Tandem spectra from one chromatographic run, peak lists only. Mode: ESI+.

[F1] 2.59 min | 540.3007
326.160 [5] | 280.153 [6] | 227.086 [11] | 216.124 [11] | 215.122 [100] | 209.074 [14] | 199.089 [15] | 181.077 [11]
169.113 [6] | 70.033 [6]

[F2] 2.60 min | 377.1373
377.137 [31] | 359.126 [4] | 244.075 [13] | 243.072 [100] | 216.060 [10] | 200.063 [7] | 198.048 [7] | 190.078 [1]
173.069 [2] | 172.066 [19]

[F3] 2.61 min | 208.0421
208.042 [20] | 163.101 [14] | 162.033 [45] | 154.051 [12] | 138.103 [6] | 135.038 [9] | 134.035 [100] | 121.003 [31]
120.018 [9] | 107.022 [93]

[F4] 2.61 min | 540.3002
280.152 [6] | 227.086 [11] | 216.125 [11] | 215.121 [100] | 209.074 [15] | 199.089 [15] | 181.077 [10] | 169.112 [6]
72.049 [5] | 70.033 [7]

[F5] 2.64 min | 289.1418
272.115 [92] | 230.101 [100] | 212.089 [43] | 197.064 [23] | 195.085 [31] | 184.092 [71] | 169.067 [36] | 168.060 [18]
156.059 [36] | 130.040 [20]

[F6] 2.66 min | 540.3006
280.153 [7] | 227.086 [11] | 216.124 [12] | 215.122 [100] | 209.074 [16] | 199.090 [20] | 181.077 [12] | 169.113 [9]
72.049 [5] | 70.033 [9]

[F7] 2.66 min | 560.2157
517.228 [32] | 516.225 [100] | 439.138 [18] | 347.097 [20] | 329.087 [10] | 319.101 [13] | 314.114 [11] | 313.107 [24]
285.112 [16] | 166.113 [11]

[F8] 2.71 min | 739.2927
739.292 [100] | 610.218 [27] | 609.215 [83] | 591.205 [38] | 451.141 [41] | 433.130 [53] | 364.106 [70] | 346.094 [42]
277.069 [43] | 249.072 [35]

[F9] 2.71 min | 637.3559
637.355 [34] | 423.218 [54] | 411.254 [17] | 395.222 [17] | 324.145 [37] | 227.087 [79] | 215.122 [100] | 199.089 [22]
197.110 [15] | 169.113 [34]

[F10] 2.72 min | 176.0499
158.037 [4] | 145.028 [4] | 131.043 [9] | 130.040 [100] | 128.024 [2] | 118.039 [10] | 117.031 [4] | 105.018 [3]
103.026 [11] | 91.025 [3]

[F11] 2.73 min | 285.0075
195.073 [3] | 156.992 [5] | 155.989 [89] | 129.992 [10] | 110.034 [6] | 109.020 [6] | 108.017 [100] | 93.024 [3]
92.020 [71] | 65.006 [3]

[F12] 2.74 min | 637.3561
637.356 [27] | 423.218 [52] | 411.254 [16] | 395.222 [18] | 324.145 [38] | 227.087 [88] | 215.122 [100] | 199.089 [20]
197.110 [15] | 169.113 [34]

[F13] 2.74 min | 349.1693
324.120 [44] | 253.079 [100] | 249.072 [14] | 236.051 [17] | 225.082 [23] | 192.084 [11] | 158.096 [21] | 132.078 [14]
110.044 [15] | 86.067 [30]

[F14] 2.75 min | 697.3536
697.353 [74] | 695.301 [28] | 566.255 [32] | 454.169 [24] | 453.168 [74] | 356.136 [25] | 324.120 [65] | 253.079 [100]
215.122 [30] | 213.106 [76]

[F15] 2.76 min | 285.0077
156.992 [5] | 155.989 [78] | 131.989 [3] | 129.992 [10] | 110.033 [6] | 109.020 [6] | 108.017 [100] | 93.023 [4]
92.020 [73] | 65.006 [4]

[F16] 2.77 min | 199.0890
157.054 [7] | 153.080 [67] | 111.029 [100] | 109.026 [9] | 97.011 [29] | 85.009 [70] | 84.049 [5] | 83.029 [8]
69.038 [5] | 69.013 [10]

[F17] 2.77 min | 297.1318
251.124 [7] | 208.079 [7] | 197.110 [21] | 192.083 [41] | 174.071 [7] | 146.074 [14] | 137.084 [12] | 135.075 [11]
134.072 [100] | 84.051 [10]

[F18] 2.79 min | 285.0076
156.992 [5] | 155.989 [84] | 131.989 [3] | 129.992 [11] | 110.033 [6] | 109.020 [6] | 108.017 [100] | 93.024 [4]
92.020 [75] | 65.006 [5]

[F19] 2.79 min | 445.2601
245.170 [28] | 215.122 [16] | 202.071 [9] | 201.069 [79] | 174.075 [8] | 173.071 [100] | 155.060 [19] | 132.077 [11]
102.027 [33] | 86.066 [65]

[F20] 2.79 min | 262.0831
262.083 [100] | 249.075 [2] | 235.071 [6] | 220.077 [2] | 219.074 [19] | 218.063 [9] | 217.059 [40] | 207.074 [2]
136.027 [3] | 120.054 [2]

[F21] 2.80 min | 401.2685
244.103 [8] | 231.154 [26] | 171.129 [9] | 171.092 [61] | 144.098 [7] | 143.094 [100] | 132.077 [7] | 128.082 [9]
86.066 [6] | 72.049 [28]

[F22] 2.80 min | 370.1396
364.106 [23] | 346.094 [35] | 277.069 [36] | 259.057 [21] | 249.072 [100] | 213.106 [20] | 162.034 [19] | 131.057 [53]
114.028 [44] | 86.030 [24]

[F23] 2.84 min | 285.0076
267.099 [23] | 223.070 [24] | 211.069 [10] | 185.052 [8] | 155.989 [78] | 130.040 [8] | 129.992 [12] | 128.081 [15]
108.017 [100] | 92.020 [74]

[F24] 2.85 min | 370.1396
364.106 [24] | 346.094 [37] | 277.069 [41] | 259.057 [28] | 249.073 [100] | 225.144 [20] | 131.057 [64] | 114.029 [52]
112.049 [66] | 86.030 [28]

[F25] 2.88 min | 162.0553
162.055 [37] | 135.041 [12] | 134.032 [7] | 133.049 [12] | 133.026 [100] | 132.044 [10] | 117.042 [9] | 115.028 [13]
106.038 [9] | 106.013 [38]

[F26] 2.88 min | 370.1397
364.104 [23] | 346.094 [44] | 277.069 [46] | 259.057 [25] | 249.072 [100] | 213.106 [19] | 162.033 [22] | 131.057 [63]
114.028 [56] | 86.030 [30]

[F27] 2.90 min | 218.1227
163.056 [2] | 162.055 [29] | 151.058 [6] | 150.055 [100] | 135.043 [2] | 133.026 [24] | 123.042 [4] | 108.028 [4]
106.013 [1] | 69.037 [1]

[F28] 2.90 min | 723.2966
723.296 [100] | 609.215 [77] | 591.203 [38] | 541.296 [48] | 451.142 [55] | 433.130 [67] | 364.105 [83] | 346.094 [55]
277.070 [57] | 249.072 [41]

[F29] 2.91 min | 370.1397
346.094 [33] | 277.070 [39] | 259.057 [32] | 249.071 [100] | 213.106 [51] | 185.109 [48] | 131.057 [60] | 114.028 [54]
86.066 [36] | 86.030 [31]

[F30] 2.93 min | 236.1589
236.159 [8] | 190.141 [9] | 178.123 [13] | 177.118 [100] | 135.068 [13] | 134.072 [21] | 122.058 [31] | 121.051 [10]
120.055 [13] | 105.043 [8]

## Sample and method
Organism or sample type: Amycolatopsis sp. AA4
MS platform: impact HD
Medium: ISP2 agar
Time: 4 days
Genome: CP024894
Extract: 50% methanol in water
Method: C18 reversed phase, positive ESI, Q-TOF (impact HD)
Strain: AA4
Data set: Amycolatopsis sp AA4 - small dataset
Accession: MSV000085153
